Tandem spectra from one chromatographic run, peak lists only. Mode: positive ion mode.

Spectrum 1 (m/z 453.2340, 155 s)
[100.9930, 5]
[135.0997, 7]
[149.1844, 8]
[164.0723, 5]
[197.1015, 5]
[213.0490, 5]
[251.0865, 4]
[280.9902, 6]
[288.0059, 6]
[409.1684, 7]
[435.2261, 19]
[435.4308, 5]
[451.2177, 11]
[453.2296, 100]

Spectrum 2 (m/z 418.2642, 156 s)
[84.0820, 62]
[88.0467, 64]
[89.0580, 93]
[103.0787, 62]
[134.0934, 73]
[147.0959, 65]
[175.0950, 98]
[255.1296, 65]
[264.0350, 67]
[293.8762, 73]
[351.2014, 100]
[401.0030, 62]
[416.1428, 76]
[416.2195, 98]

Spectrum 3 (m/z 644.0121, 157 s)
[202.1158, 8]
[207.0500, 8]
[287.1500, 14]
[330.0707, 11]
[376.9257, 9]
[472.0382, 9]
[480.0954, 9]
[548.2385, 8]
[549.6523, 9]
[553.0574, 15]
[564.2939, 9]
[641.2503, 26]
[641.4994, 10]
[644.0086, 100]

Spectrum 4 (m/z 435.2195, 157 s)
[89.0623, 31]
[90.0635, 16]
[95.0571, 21]
[177.1629, 21]
[209.1420, 21]
[219.0435, 20]
[301.0357, 18]
[321.1674, 18]
[327.0546, 17]
[410.1965, 18]
[415.2527, 60]
[416.2587, 39]
[433.1820, 25]
[435.2188, 100]

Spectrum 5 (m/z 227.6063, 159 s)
[117.0378, 8]
[126.0455, 12]
[139.0525, 21]
[145.0190, 27]
[148.0562, 11]
[161.0650, 69]
[163.0292, 40]
[174.0733, 10]
[181.0374, 25]
[183.0784, 67]
[189.0436, 35]
[205.0909, 100]
[207.0538, 80]
[225.0663, 13]

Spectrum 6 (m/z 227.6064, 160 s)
[89.0580, 10]
[139.0533, 13]
[145.0177, 23]
[148.0572, 11]
[161.0634, 88]
[163.0285, 31]
[174.0733, 17]
[183.0771, 82]
[189.0424, 19]
[196.0868, 16]
[205.0904, 100]
[206.1030, 9]
[207.0553, 47]
[225.0665, 13]

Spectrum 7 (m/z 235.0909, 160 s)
[133.0177, 10]
[147.0355, 18]
[155.0517, 11]
[161.0639, 13]
[181.0618, 11]
[182.0570, 13]
[183.0790, 41]
[191.0583, 9]
[204.0714, 14]
[205.0898, 21]
[207.0495, 15]
[223.0257, 12]
[225.0672, 18]
[235.0905, 100]

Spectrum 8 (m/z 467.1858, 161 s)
[163.0302, 3]
[173.0307, 3]
[192.0135, 3]
[233.0695, 4]
[251.0811, 10]
[293.1251, 3]
[321.1100, 3]
[336.1684, 3]
[371.1959, 4]
[407.1935, 6]
[408.1897, 3]
[418.0093, 3]
[465.1967, 100]
[467.1841, 61]

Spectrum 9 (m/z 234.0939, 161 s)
[81.0683, 6]
[116.0392, 4]
[116.9646, 4]
[133.0230, 6]
[138.0424, 6]
[139.0508, 4]
[152.0592, 8]
[161.0258, 7]
[161.0619, 8]
[183.0785, 23]
[205.0162, 6]
[205.0941, 11]
[207.0558, 10]
[234.0966, 100]

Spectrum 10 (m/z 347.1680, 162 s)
[143.9487, 7]
[162.0941, 8]
[171.0650, 6]
[196.0605, 8]
[199.9507, 6]
[200.9639, 6]
[227.0371, 8]
[248.0867, 6]
[256.0384, 7]
[262.1001, 6]
[279.0923, 7]
[301.1038, 8]
[345.1566, 34]
[347.1636, 100]

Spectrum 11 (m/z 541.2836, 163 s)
[181.0979, 4]
[245.0149, 4]
[247.9932, 4]
[255.1435, 4]
[267.1641, 4]
[312.1506, 5]
[371.2169, 4]
[423.1609, 4]
[466.0881, 5]
[475.2331, 4]
[523.2722, 40]
[524.2778, 12]
[539.2689, 20]
[541.2868, 100]

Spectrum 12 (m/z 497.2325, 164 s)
[245.0155, 1]
[349.1840, 1]
[407.1919, 2]
[451.2156, 3]
[479.2589, 1]
[495.2411, 100]
[497.2349, 62]

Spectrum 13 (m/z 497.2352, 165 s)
[363.1640, 2]
[495.2405, 100]
[497.2375, 79]

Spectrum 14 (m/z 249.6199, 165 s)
[126.0443, 5]
[139.0512, 9]
[145.0204, 9]
[161.0652, 41]
[163.0276, 16]
[174.0737, 13]
[181.0384, 10]
[183.0763, 32]
[189.0426, 13]
[196.0865, 7]
[205.0907, 32]
[207.0528, 25]
[227.1041, 100]
[233.0700, 19]

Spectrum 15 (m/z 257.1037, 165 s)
[138.0361, 16]
[147.0368, 30]
[149.0139, 14]
[160.0461, 57]
[182.0587, 13]
[183.0750, 11]
[204.0703, 49]
[205.0159, 17]
[205.0693, 11]
[231.0311, 13]
[235.0919, 26]
[248.0389, 18]
[249.0404, 21]
[257.1044, 100]

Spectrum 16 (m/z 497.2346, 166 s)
[437.2348, 7]
[438.2398, 2]
[495.2417, 100]
[497.2367, 33]

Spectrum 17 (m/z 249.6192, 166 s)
[139.0517, 9]
[145.0178, 11]
[161.0658, 26]
[163.0304, 20]
[174.0726, 7]
[181.0401, 13]
[183.0795, 29]
[189.0413, 13]
[196.0868, 15]
[205.0923, 51]
[207.0541, 47]
[227.1043, 100]
[228.1048, 8]
[233.0695, 21]

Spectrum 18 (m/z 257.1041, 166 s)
[147.0569, 16]
[148.0585, 15]
[160.0435, 18]
[163.0298, 14]
[168.0514, 18]
[178.9986, 28]
[183.0676, 17]
[203.0772, 26]
[204.0635, 14]
[205.0096, 16]
[205.0918, 20]
[223.0480, 17]
[235.0926, 18]
[257.1059, 100]

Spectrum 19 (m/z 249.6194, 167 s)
[86.0945, 10]
[141.0628, 9]
[145.0146, 15]
[147.1638, 9]
[161.0651, 11]
[163.0337, 21]
[181.0363, 11]
[183.0771, 19]
[189.0441, 13]
[196.0878, 14]
[205.0900, 38]
[207.0537, 26]
[227.1050, 100]
[233.0700, 32]

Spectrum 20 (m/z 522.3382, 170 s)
[89.0592, 49]
[131.0710, 3]
[133.0856, 48]
[177.1121, 24]
[221.1388, 6]
[265.1644, 4]
[271.1305, 4]
[309.1915, 3]
[459.2800, 3]
[503.3064, 100]
[504.3100, 22]
[505.3139, 5]
[520.3331, 90]
[522.3384, 4]

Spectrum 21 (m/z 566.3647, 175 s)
[87.0435, 3]
[89.0594, 34]
[133.0858, 36]
[134.0895, 3]
[177.1123, 16]
[221.1389, 4]
[265.1651, 3]
[309.1926, 2]
[353.2169, 2]
[547.3327, 65]
[548.3360, 18]
[549.3353, 4]
[564.3591, 100]
[566.3641, 6]

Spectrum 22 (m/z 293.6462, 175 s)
[139.0513, 17]
[145.0169, 21]
[161.0650, 34]
[163.0256, 18]
[189.0420, 30]
[205.0930, 15]
[207.0559, 72]
[218.1004, 16]
[225.0645, 17]
[233.0684, 25]
[249.1175, 30]
[251.0810, 64]
[271.1300, 100]
[277.0954, 49]

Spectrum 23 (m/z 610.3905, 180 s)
[87.0435, 4]
[89.0593, 33]
[133.0857, 34]
[134.0890, 3]
[175.0961, 2]
[177.1121, 15]
[178.1150, 2]
[221.1373, 4]
[309.1927, 2]
[591.3585, 49]
[592.3626, 14]
[593.3612, 2]
[608.3853, 100]
[610.3907, 7]

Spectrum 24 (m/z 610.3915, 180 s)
[87.0435, 5]
[89.0593, 31]
[131.0701, 3]
[133.0855, 32]
[134.0884, 2]
[177.1110, 15]
[221.1393, 3]
[265.1664, 2]
[591.3580, 44]
[592.3619, 12]
[593.3620, 3]
[608.2932, 3]
[608.3844, 100]
[610.3889, 7]

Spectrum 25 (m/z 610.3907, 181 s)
[87.0436, 2]
[89.0593, 33]
[131.0692, 2]
[133.0855, 34]
[175.0948, 2]
[177.1122, 13]
[178.1132, 2]
[221.1389, 3]
[265.1648, 2]
[591.3596, 45]
[592.3619, 15]
[593.3698, 3]
[608.3847, 100]
[610.3911, 7]

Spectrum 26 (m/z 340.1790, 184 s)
[89.0583, 4]
[90.0609, 1]
[129.0300, 1]
[133.0846, 4]
[134.0898, 1]
[149.0095, 1]
[155.0996, 1]
[181.0405, 1]
[189.1081, 1]
[288.2268, 1]
[337.6684, 1]
[338.1758, 5]
[338.6673, 2]
[340.1800, 100]

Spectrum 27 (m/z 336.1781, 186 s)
[89.0609, 84]
[136.0747, 56]
[164.0700, 100]
[173.0774, 49]
[177.1138, 38]
[182.0843, 83]
[188.0992, 52]
[210.1168, 47]
[240.1229, 78]
[251.0747, 37]
[263.7528, 39]
[277.0985, 56]
[315.1595, 71]
[318.1983, 42]

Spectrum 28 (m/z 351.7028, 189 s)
[87.0464, 8]
[89.0599, 100]
[133.0857, 96]
[144.0779, 70]
[145.0774, 7]
[166.0904, 72]
[177.1104, 53]
[188.1025, 77]
[210.1165, 9]
[217.1028, 8]
[221.1411, 7]
[243.1503, 6]
[331.1675, 8]
[349.1810, 11]

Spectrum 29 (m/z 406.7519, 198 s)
[80.0546, 9]
[87.0424, 10]
[89.0591, 100]
[102.0672, 27]
[124.0808, 19]
[131.0721, 8]
[133.0851, 100]
[146.0928, 10]
[155.0984, 35]
[168.1084, 7]
[175.0983, 8]
[177.1122, 49]
[199.1270, 12]
[221.1361, 19]

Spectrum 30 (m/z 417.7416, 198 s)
[89.0591, 100]
[102.0677, 7]
[133.0856, 74]
[134.0898, 10]
[144.0764, 29]
[155.0988, 6]
[166.0903, 62]
[177.1106, 39]
[188.0790, 5]
[188.1036, 35]
[210.1164, 19]
[221.1370, 13]
[232.1295, 19]
[254.1420, 5]

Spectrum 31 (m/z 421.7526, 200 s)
[89.0607, 100]
[102.0676, 46]
[103.0365, 30]
[131.0033, 42]
[133.0854, 90]
[144.0754, 42]
[155.1026, 30]
[177.1119, 61]
[195.0884, 26]
[206.1145, 34]
[243.1555, 39]
[377.0199, 47]
[419.2267, 28]
[420.2518, 41]

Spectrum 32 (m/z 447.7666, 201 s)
[89.0592, 100]
[133.0852, 76]
[166.0914, 21]
[177.1121, 29]
[188.1033, 19]
[199.1268, 12]
[210.1153, 25]
[221.1390, 21]
[232.1317, 27]
[254.1454, 33]
[428.2637, 21]
[436.7779, 22]
[439.2542, 61]
[439.7568, 24]

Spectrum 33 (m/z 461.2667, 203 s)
[89.0593, 100]
[124.0796, 9]
[133.0856, 86]
[134.0898, 9]
[144.0776, 25]
[155.0966, 9]
[166.0895, 31]
[177.1115, 50]
[188.1028, 37]
[199.1258, 16]
[210.1189, 15]
[221.1395, 21]
[232.1293, 11]
[265.1647, 11]

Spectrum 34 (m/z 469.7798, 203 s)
[89.0591, 100]
[133.0850, 90]
[144.0794, 21]
[166.0880, 34]
[177.1129, 49]
[188.1031, 52]
[210.1177, 47]
[221.1354, 14]
[232.1305, 43]
[254.1445, 25]
[276.1554, 23]
[451.2765, 13]
[461.2690, 60]
[461.7682, 35]

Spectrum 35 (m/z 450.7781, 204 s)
[80.0532, 13]
[87.0423, 9]
[89.0589, 100]
[102.0682, 22]
[124.0802, 12]
[133.0854, 72]
[155.0990, 34]
[164.1049, 8]
[168.1066, 8]
[177.1113, 71]
[199.1275, 16]
[221.1370, 20]
[243.1525, 15]
[375.1214, 10]

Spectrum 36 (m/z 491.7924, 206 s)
[89.0594, 95]
[133.0856, 100]
[134.0904, 24]
[144.0773, 51]
[166.0920, 52]
[177.1142, 30]
[188.1015, 26]
[210.1177, 40]
[221.1357, 18]
[232.1298, 50]
[254.1414, 21]
[480.7995, 20]
[483.2817, 72]
[483.7835, 28]

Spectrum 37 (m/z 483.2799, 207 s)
[89.0587, 99]
[133.0857, 100]
[144.0774, 11]
[155.0982, 11]
[166.0919, 37]
[177.1120, 44]
[188.1031, 32]
[199.1251, 18]
[210.1178, 28]
[221.1368, 26]
[232.1286, 11]
[254.1452, 12]
[480.8085, 11]
[483.2763, 12]

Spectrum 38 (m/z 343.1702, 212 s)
[123.0424, 4]
[148.9886, 2]
[158.8236, 2]
[198.0816, 2]
[206.0395, 2]
[214.8783, 2]
[240.9875, 2]
[251.0414, 3]
[269.2707, 3]
[287.0587, 2]
[299.1885, 2]
[315.0489, 12]
[336.6692, 2]
[343.1709, 100]

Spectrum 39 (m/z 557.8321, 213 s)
[87.0427, 25]
[89.0597, 87]
[133.0854, 99]
[144.0784, 16]
[166.0884, 16]
[177.1136, 43]
[188.1007, 17]
[210.1174, 38]
[221.1393, 22]
[232.1301, 15]
[276.1546, 19]
[549.3185, 97]
[549.8237, 36]
[557.8325, 100]

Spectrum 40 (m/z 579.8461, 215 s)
[87.0424, 24]
[89.0594, 85]
[133.0854, 83]
[166.0922, 28]
[177.1129, 41]
[188.1032, 24]
[210.1141, 19]
[232.1275, 24]
[254.1433, 32]
[569.3594, 26]
[571.3363, 47]
[571.8325, 40]
[577.3721, 21]
[579.8418, 100]

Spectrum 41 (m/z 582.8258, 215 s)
[89.0583, 19]
[133.0852, 23]
[166.0896, 12]
[177.1131, 17]
[188.1045, 11]
[232.1307, 9]
[276.1556, 8]
[298.1706, 8]
[571.3336, 21]
[571.8414, 14]
[579.8443, 31]
[580.3461, 14]
[580.8525, 11]
[582.8254, 100]

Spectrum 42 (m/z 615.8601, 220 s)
[89.0591, 99]
[133.0854, 100]
[166.0916, 17]
[177.1119, 72]
[188.1031, 33]
[199.1319, 19]
[210.1175, 14]
[221.1398, 15]
[232.1298, 20]
[243.1553, 17]
[254.1421, 26]
[304.6982, 14]
[612.3307, 21]
[613.3776, 20]

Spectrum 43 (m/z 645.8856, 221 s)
[89.0589, 24]
[133.0870, 53]
[177.1128, 21]
[178.1183, 9]
[634.8947, 13]
[635.4036, 12]
[635.9020, 9]
[637.3680, 19]
[637.8790, 24]
[638.3740, 16]
[643.4061, 21]
[643.9122, 15]
[644.0086, 15]
[645.8841, 100]

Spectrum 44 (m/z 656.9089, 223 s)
[89.0592, 100]
[131.0697, 18]
[133.0881, 59]
[166.0892, 28]
[175.0961, 31]
[177.1110, 36]
[221.1396, 40]
[232.1293, 21]
[265.1638, 20]
[276.1624, 15]
[298.1725, 15]
[648.4078, 15]
[655.3599, 25]
[656.9062, 31]

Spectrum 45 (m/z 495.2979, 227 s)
[133.0856, 10]
[166.0923, 7]
[177.1132, 13]
[188.1067, 6]
[210.1137, 7]
[232.1290, 7]
[254.1395, 6]
[396.3260, 59]
[397.3325, 18]
[414.3375, 100]
[415.3400, 26]
[416.3438, 7]
[474.3596, 7]
[495.2960, 19]

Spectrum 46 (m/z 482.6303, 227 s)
[80.0554, 22]
[89.0591, 100]
[102.0670, 22]
[124.0808, 19]
[133.0857, 89]
[144.0776, 15]
[146.0944, 12]
[155.1000, 22]
[166.0895, 19]
[168.1061, 12]
[177.1119, 56]
[188.1013, 30]
[199.1262, 14]
[221.1402, 17]

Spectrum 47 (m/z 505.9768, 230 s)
[80.0528, 20]
[87.0426, 10]
[89.0591, 53]
[102.0668, 31]
[124.0819, 22]
[131.0687, 6]
[133.0856, 100]
[146.0944, 15]
[155.0992, 23]
[164.1006, 5]
[168.1066, 8]
[177.1122, 50]
[199.1237, 13]
[221.1377, 17]

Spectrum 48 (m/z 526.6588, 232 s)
[80.0539, 12]
[89.0587, 75]
[90.0615, 15]
[124.0800, 22]
[133.0852, 100]
[155.0979, 35]
[166.0876, 13]
[177.1109, 77]
[188.1021, 18]
[199.1275, 12]
[210.1174, 23]
[221.1384, 18]
[232.1279, 13]
[265.1673, 15]

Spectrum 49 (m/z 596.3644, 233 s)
[133.0844, 5]
[166.0863, 12]
[178.0872, 5]
[180.1020, 8]
[285.1595, 14]
[343.1666, 7]
[344.1726, 19]
[345.1815, 100]
[346.1840, 21]
[470.2651, 100]
[471.2685, 25]
[472.2747, 6]
[593.3322, 11]
[594.3394, 5]

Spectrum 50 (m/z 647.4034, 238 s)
[89.0584, 9]
[166.0848, 6]
[177.1125, 13]
[215.1285, 100]
[216.1329, 11]
[217.1344, 7]
[221.1415, 7]
[259.1521, 17]
[303.1792, 17]
[611.3577, 12]
[629.3741, 21]
[644.0132, 14]
[645.0309, 10]
[647.4042, 33]

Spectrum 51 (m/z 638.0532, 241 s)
[89.0609, 32]
[133.0859, 100]
[146.0945, 21]
[155.0994, 25]
[177.1120, 55]
[243.1503, 23]
[301.1569, 23]
[387.1942, 21]
[466.2223, 26]
[467.2429, 30]
[468.2424, 36]
[513.2867, 24]
[591.3205, 45]
[635.3480, 36]

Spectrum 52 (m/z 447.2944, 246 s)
[128.0707, 6]
[147.1162, 3]
[149.0227, 6]
[161.1317, 3]
[193.0489, 7]
[237.0744, 4]
[255.2146, 5]
[273.2173, 4]
[427.7453, 3]
[428.3153, 41]
[429.3173, 12]
[430.3320, 73]
[431.3348, 24]
[447.2924, 100]

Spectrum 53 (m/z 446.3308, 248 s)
[128.0706, 11]
[193.0537, 4]
[215.1265, 3]
[216.1269, 6]
[256.1218, 3]
[256.2107, 3]
[271.2089, 4]
[273.2169, 4]
[317.1813, 4]
[412.3121, 5]
[428.3149, 51]
[429.3234, 10]
[430.3329, 100]
[431.3326, 15]

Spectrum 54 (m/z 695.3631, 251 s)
[208.0968, 14]
[250.1068, 11]
[262.1067, 100]
[278.1017, 18]
[280.1185, 75]
[301.1495, 11]
[303.1718, 26]
[403.1877, 17]
[405.2023, 76]
[407.2154, 15]
[552.2637, 14]
[693.3644, 12]
[693.4071, 12]
[695.3548, 10]

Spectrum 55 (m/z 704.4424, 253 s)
[89.0611, 31]
[133.0820, 22]
[177.1119, 21]
[229.1453, 100]
[230.1515, 16]
[273.1718, 22]
[301.1562, 17]
[317.1937, 26]
[422.1891, 14]
[463.2023, 23]
[464.0015, 14]
[678.3348, 14]
[679.3833, 17]
[704.4471, 99]

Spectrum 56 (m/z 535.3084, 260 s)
[126.0948, 1]
[199.1126, 3]
[297.1602, 1]
[303.1735, 1]
[314.1607, 1]
[402.1997, 1]
[439.2160, 1]
[440.2063, 1]
[479.2002, 1]
[515.3301, 1]
[517.2428, 8]
[519.2346, 1]
[533.2963, 1]
[535.3107, 100]

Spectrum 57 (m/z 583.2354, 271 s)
[89.0578, 24]
[117.0742, 16]
[124.0825, 23]
[133.0840, 31]
[143.0844, 18]
[163.8703, 17]
[225.1382, 17]
[247.1323, 14]
[344.1518, 18]
[356.2609, 17]
[463.1755, 15]
[523.2228, 38]
[558.0182, 20]
[583.2316, 100]

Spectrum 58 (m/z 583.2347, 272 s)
[123.0877, 12]
[155.1005, 20]
[168.0942, 11]
[177.1154, 19]
[343.1559, 16]
[345.1783, 13]
[358.1902, 16]
[389.1867, 14]
[413.2312, 13]
[463.2029, 11]
[523.2266, 17]
[558.0179, 17]
[580.6538, 12]
[583.2379, 100]

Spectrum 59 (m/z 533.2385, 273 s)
[161.0598, 28]
[205.0472, 19]
[351.1982, 17]
[369.2085, 21]
[391.1876, 23]
[409.2008, 28]
[411.2160, 41]
[413.1977, 27]
[431.2040, 21]
[437.1910, 19]
[455.2065, 33]
[473.2094, 19]
[515.2215, 23]
[533.2413, 100]

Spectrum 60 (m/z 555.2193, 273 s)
[87.0420, 5]
[89.0559, 6]
[93.0692, 6]
[102.0669, 14]
[133.0836, 7]
[166.9011, 6]
[171.1413, 6]
[284.1529, 5]
[288.1824, 5]
[303.1660, 8]
[415.2766, 6]
[425.2379, 7]
[495.2027, 11]
[555.2198, 100]

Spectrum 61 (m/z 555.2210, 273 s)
[99.0402, 7]
[115.0535, 6]
[185.0917, 11]
[215.1742, 7]
[218.9594, 7]
[265.8256, 7]
[301.1627, 9]
[437.2741, 7]
[473.2835, 6]
[479.2289, 7]
[489.2750, 7]
[490.7909, 6]
[525.1123, 7]
[555.2175, 100]

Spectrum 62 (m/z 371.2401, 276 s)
[85.0654, 8]
[105.0725, 9]
[149.0928, 8]
[165.0859, 8]
[177.1255, 28]
[215.8324, 8]
[237.1519, 10]
[249.1502, 8]
[266.9287, 10]
[309.9496, 11]
[329.1953, 9]
[341.8495, 8]
[369.1931, 17]
[371.2450, 100]

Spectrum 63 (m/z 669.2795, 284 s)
[89.0594, 10]
[129.0712, 14]
[133.0848, 12]
[169.1033, 14]
[229.1208, 9]
[276.1554, 8]
[303.1722, 9]
[378.1642, 9]
[429.1883, 9]
[589.3370, 8]
[609.2481, 11]
[622.0139, 9]
[666.3870, 8]
[669.2761, 100]

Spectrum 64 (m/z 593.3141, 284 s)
[124.0753, 11]
[180.1023, 100]
[181.1057, 18]
[301.1533, 8]
[303.1704, 83]
[305.1788, 7]
[343.1668, 21]
[344.1736, 17]
[345.1758, 6]
[461.2636, 7]
[468.2472, 9]
[470.2661, 12]
[591.3065, 8]
[591.3786, 20]

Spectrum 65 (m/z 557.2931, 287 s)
[102.0663, 12]
[115.0737, 6]
[127.0780, 8]
[131.0715, 12]
[208.2012, 7]
[217.1992, 7]
[286.1826, 6]
[291.2255, 7]
[301.1110, 6]
[371.1017, 6]
[413.7085, 6]
[518.2889, 6]
[555.2532, 13]
[557.2953, 100]

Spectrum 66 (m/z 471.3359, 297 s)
[89.0590, 2]
[133.0858, 3]
[171.1380, 100]
[172.1408, 8]
[177.1137, 2]
[303.2191, 1]
[453.3052, 13]
[454.3094, 4]
[471.3334, 3]

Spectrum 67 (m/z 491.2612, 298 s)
[109.0964, 2]
[174.9944, 3]
[189.1008, 2]
[243.2225, 2]
[319.1432, 2]
[355.2127, 2]
[357.1943, 4]
[375.1972, 2]
[385.2575, 2]
[445.2477, 2]
[472.3454, 4]
[474.0427, 2]
[489.2648, 100]
[491.2644, 51]

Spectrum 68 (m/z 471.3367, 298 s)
[89.0598, 3]
[133.0862, 2]
[171.1383, 100]
[172.1426, 10]
[173.1462, 1]
[453.3045, 14]
[454.3079, 4]
[471.3350, 3]

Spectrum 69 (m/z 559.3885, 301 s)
[89.0605, 5]
[133.0852, 5]
[171.1384, 100]
[172.1409, 11]
[173.1407, 2]
[177.1120, 3]
[215.1648, 1]
[303.2174, 1]
[541.3586, 16]
[542.3668, 5]
[543.3631, 1]
[559.3865, 11]

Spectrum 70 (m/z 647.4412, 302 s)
[89.0590, 7]
[133.0857, 9]
[171.1379, 100]
[172.1418, 12]
[173.1434, 1]
[177.1119, 2]
[215.1643, 2]
[303.2184, 1]
[507.2794, 2]
[629.4100, 12]
[630.4136, 4]
[647.4400, 16]

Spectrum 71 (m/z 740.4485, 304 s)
[171.1385, 2]
[172.1411, 2]
[595.3301, 3]
[737.4997, 2]
[740.4479, 100]

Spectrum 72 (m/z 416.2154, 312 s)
[83.0498, 2]
[85.0658, 2]
[117.0711, 2]
[119.0851, 100]
[120.0885, 10]
[135.0800, 17]
[136.0818, 1]
[281.1380, 5]
[281.1753, 2]
[284.8337, 1]
[341.1960, 2]
[391.1517, 3]
[409.1604, 3]
[416.2097, 4]

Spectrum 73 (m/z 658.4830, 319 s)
[89.0633, 12]
[115.0745, 14]
[117.0908, 100]
[123.1138, 7]
[175.1324, 22]
[185.1510, 10]
[233.1744, 22]
[253.2138, 8]
[291.2126, 15]
[407.2977, 10]
[504.2965, 8]
[655.3347, 12]
[655.4440, 8]
[656.4598, 9]

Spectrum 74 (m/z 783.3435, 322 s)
[129.0683, 20]
[147.1155, 14]
[223.1497, 13]
[281.1895, 22]
[303.1720, 17]
[341.2056, 15]
[516.2769, 12]
[543.2567, 21]
[604.2765, 13]
[663.2942, 18]
[723.3298, 29]
[724.3191, 16]
[780.3809, 16]
[783.3527, 100]

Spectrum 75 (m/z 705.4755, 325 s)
[195.1375, 5]
[201.1614, 3]
[215.1781, 4]
[221.1547, 4]
[247.1681, 4]
[261.1899, 4]
[275.2027, 5]
[339.2693, 6]
[355.2620, 14]
[356.2658, 5]
[357.2801, 100]
[358.2833, 21]
[373.2752, 10]
[375.2879, 6]

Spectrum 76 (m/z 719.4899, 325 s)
[145.1023, 4]
[171.1368, 9]
[189.1646, 4]
[195.1387, 5]
[243.2130, 5]
[337.2528, 5]
[339.2675, 10]
[355.2628, 17]
[357.2774, 100]
[358.2805, 18]
[359.2898, 4]
[373.2783, 13]
[374.2778, 5]
[375.2899, 7]

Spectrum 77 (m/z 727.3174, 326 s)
[225.1660, 28]
[261.0544, 6]
[269.2119, 5]
[285.1876, 16]
[413.2664, 36]
[415.2882, 12]
[416.2977, 8]
[605.3069, 9]
[606.2966, 6]
[607.2645, 8]
[665.3126, 14]
[667.2903, 20]
[725.3384, 39]
[727.3157, 100]

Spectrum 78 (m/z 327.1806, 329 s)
[89.0635, 7]
[91.0521, 8]
[97.1003, 10]
[123.1168, 7]
[125.0920, 8]
[138.0907, 8]
[146.1022, 7]
[159.0047, 7]
[171.0166, 14]
[177.1116, 7]
[206.9733, 7]
[263.1971, 8]
[267.1962, 8]
[327.1795, 100]

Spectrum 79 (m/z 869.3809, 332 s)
[84.0876, 9]
[165.0717, 10]
[193.1029, 10]
[196.1208, 8]
[200.1642, 11]
[368.2370, 8]
[369.2324, 12]
[509.2475, 18]
[569.2872, 13]
[689.3054, 14]
[809.3373, 21]
[838.2426, 8]
[865.5449, 9]
[869.3834, 100]

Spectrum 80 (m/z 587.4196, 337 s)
[89.0591, 5]
[133.0854, 5]
[177.1116, 3]
[199.1696, 100]
[200.1733, 13]
[201.1756, 1]
[331.2455, 1]
[419.2254, 2]
[525.3676, 1]
[569.3909, 20]
[570.3950, 6]
[571.3950, 1]
[587.4206, 17]

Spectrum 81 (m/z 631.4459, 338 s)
[89.0593, 6]
[133.0856, 6]
[177.1139, 2]
[199.1697, 100]
[200.1724, 12]
[463.2548, 2]
[613.4165, 11]
[614.4199, 3]
[631.4458, 13]

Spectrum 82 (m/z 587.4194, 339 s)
[89.0592, 4]
[133.0867, 5]
[177.1124, 2]
[199.1696, 100]
[200.1729, 13]
[201.1762, 2]
[419.2256, 1]
[569.3888, 12]
[570.3947, 3]
[587.4197, 11]

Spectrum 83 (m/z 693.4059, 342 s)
[115.0763, 3]
[118.0841, 3]
[133.0858, 7]
[199.1735, 4]
[319.1342, 4]
[349.1348, 3]
[351.2002, 3]
[371.1602, 14]
[635.3958, 7]
[689.4561, 3]
[690.4365, 4]
[691.3784, 7]
[691.4528, 9]
[693.4045, 100]

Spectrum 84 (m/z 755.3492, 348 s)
[199.1508, 9]
[313.2205, 9]
[455.2360, 13]
[513.2831, 14]
[573.3044, 12]
[575.2866, 11]
[633.3189, 8]
[635.3050, 13]
[693.3439, 40]
[694.3412, 12]
[695.3232, 32]
[753.3659, 100]
[753.4962, 14]
[755.3508, 80]

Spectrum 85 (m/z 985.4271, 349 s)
[131.0878, 6]
[179.0826, 8]
[185.1320, 9]
[305.1453, 7]
[363.2364, 9]
[483.2756, 9]
[625.2983, 12]
[644.0121, 9]
[818.9768, 7]
[864.4454, 7]
[923.4362, 9]
[925.4152, 22]
[983.4484, 36]
[985.4266, 100]

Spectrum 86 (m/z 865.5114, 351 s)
[171.1304, 8]
[199.1536, 6]
[215.1291, 9]
[221.1337, 10]
[371.1669, 11]
[433.3179, 6]
[613.7410, 7]
[714.4019, 7]
[763.4426, 9]
[807.3523, 6]
[859.4984, 6]
[862.5280, 7]
[863.4907, 8]
[865.5207, 100]

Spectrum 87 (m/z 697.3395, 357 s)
[397.2426, 13]
[515.2899, 8]
[517.2805, 10]
[575.3201, 16]
[577.3030, 23]
[635.3431, 24]
[637.3218, 31]
[638.3353, 15]
[693.4361, 19]
[694.3716, 12]
[694.4488, 30]
[695.3608, 66]
[695.4506, 18]
[697.3454, 100]

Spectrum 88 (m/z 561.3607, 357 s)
[89.0601, 4]
[123.0822, 3]
[159.1144, 4]
[177.1127, 11]
[213.1831, 4]
[439.2708, 3]
[451.1991, 4]
[481.2818, 3]
[489.2144, 7]
[554.0064, 3]
[558.3245, 4]
[558.4050, 3]
[559.3826, 7]
[561.3623, 100]

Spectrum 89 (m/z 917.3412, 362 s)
[133.0878, 6]
[149.0233, 17]
[149.0925, 4]
[150.0232, 5]
[159.1141, 4]
[177.1100, 5]
[193.0519, 12]
[385.0924, 7]
[576.9982, 4]
[577.1329, 100]
[578.1400, 35]
[579.1460, 11]
[825.5503, 11]
[913.4413, 5]

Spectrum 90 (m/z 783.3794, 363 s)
[159.1201, 8]
[171.1179, 11]
[543.3052, 9]
[601.3311, 11]
[603.3084, 17]
[663.3264, 16]
[721.3766, 25]
[722.3797, 19]
[723.3654, 23]
[724.3805, 9]
[779.4274, 16]
[781.3947, 91]
[781.4745, 16]
[783.3846, 100]

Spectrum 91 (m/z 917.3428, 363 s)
[119.0836, 4]
[133.0990, 5]
[149.0253, 12]
[171.1167, 4]
[193.0477, 7]
[223.1426, 5]
[249.1492, 4]
[363.2736, 4]
[385.0939, 5]
[577.1351, 100]
[578.1380, 36]
[857.4128, 8]
[913.4366, 5]
[914.4400, 5]

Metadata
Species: Homo sapiens
MS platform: maXis
Study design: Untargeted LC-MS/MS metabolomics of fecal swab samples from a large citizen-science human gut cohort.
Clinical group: healthy
Extract: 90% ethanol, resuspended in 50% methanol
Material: feces
Dataset: AmericanGut3K dataset
